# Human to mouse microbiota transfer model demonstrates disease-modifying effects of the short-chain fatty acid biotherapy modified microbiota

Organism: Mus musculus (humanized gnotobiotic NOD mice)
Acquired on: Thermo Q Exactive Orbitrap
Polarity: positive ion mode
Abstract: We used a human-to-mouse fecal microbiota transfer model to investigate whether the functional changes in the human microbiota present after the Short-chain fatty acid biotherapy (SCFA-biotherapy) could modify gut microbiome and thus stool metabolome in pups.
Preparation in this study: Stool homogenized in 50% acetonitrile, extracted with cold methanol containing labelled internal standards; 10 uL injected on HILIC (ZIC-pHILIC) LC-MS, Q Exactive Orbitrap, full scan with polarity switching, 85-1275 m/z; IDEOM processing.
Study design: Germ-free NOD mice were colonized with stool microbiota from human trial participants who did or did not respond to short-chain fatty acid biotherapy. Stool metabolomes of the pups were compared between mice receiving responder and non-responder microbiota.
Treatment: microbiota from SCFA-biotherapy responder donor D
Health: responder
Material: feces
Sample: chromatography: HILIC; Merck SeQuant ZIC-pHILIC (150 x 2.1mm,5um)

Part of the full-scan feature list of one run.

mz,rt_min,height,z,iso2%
418.230,11.75,1.1e6,-,-
363.177,11.75,1.1e6,-,-
317.135,11.77,1.2e6,-,-
434.227,11.77,1.1e6,-,-
277.090,11.78,3.8e6,-,-
379.198,11.78,3.4e6,-,-
227.114,11.78,1.5e6,-,-
654.310,11.78,1.1e6,-,-
330.116,11.80,3.0e6,-,-
201.107,11.80,1.5e6,-,-
213.088,11.81,2.6e6,-,-
305.123,11.81,2.1e6,-,-
287.138,11.81,2.0e6,-,-
199.070,11.81,1.3e6,-,-
380.195,11.81,1.3e6,-,-
153.041,11.81,1.2e6,-,-
267.121,11.81,1.2e6,-,-
259.141,11.83,5.7e6,-,-
147.077,11.83,2.7e6,-,-
146.082,11.83,2.0e6,-,-
169.059,11.83,1.2e6,-,-
202.119,11.84,2.4e6,-,-
351.177,11.84,2.3e6,-,-
313.103,11.84,1.5e6,-,-
175.072,11.86,5.4e6,-,-
267.098,11.86,1.9e6,-,-
373.160,11.86,1.6e6,-,-
323.096,11.86,1.6e6,-,-
487.178,11.86,1.1e6,-,-
228.098,11.87,3.8e6,-,-
198.124,11.87,2.8e6,-,-
220.082,11.87,1.4e6,-,-
290.159,11.89,1.3e6,-,-
279.108,11.89,1.1e6,-,-
301.115,11.90,3.5e6,-,-
222.055,11.90,2.3e6,-,-
316.102,11.90,1.8e6,-,-
328.138,11.90,1.1e6,-,-
230.139,11.92,4.9e6,-,-
313.153,11.92,3.2e6,-,-
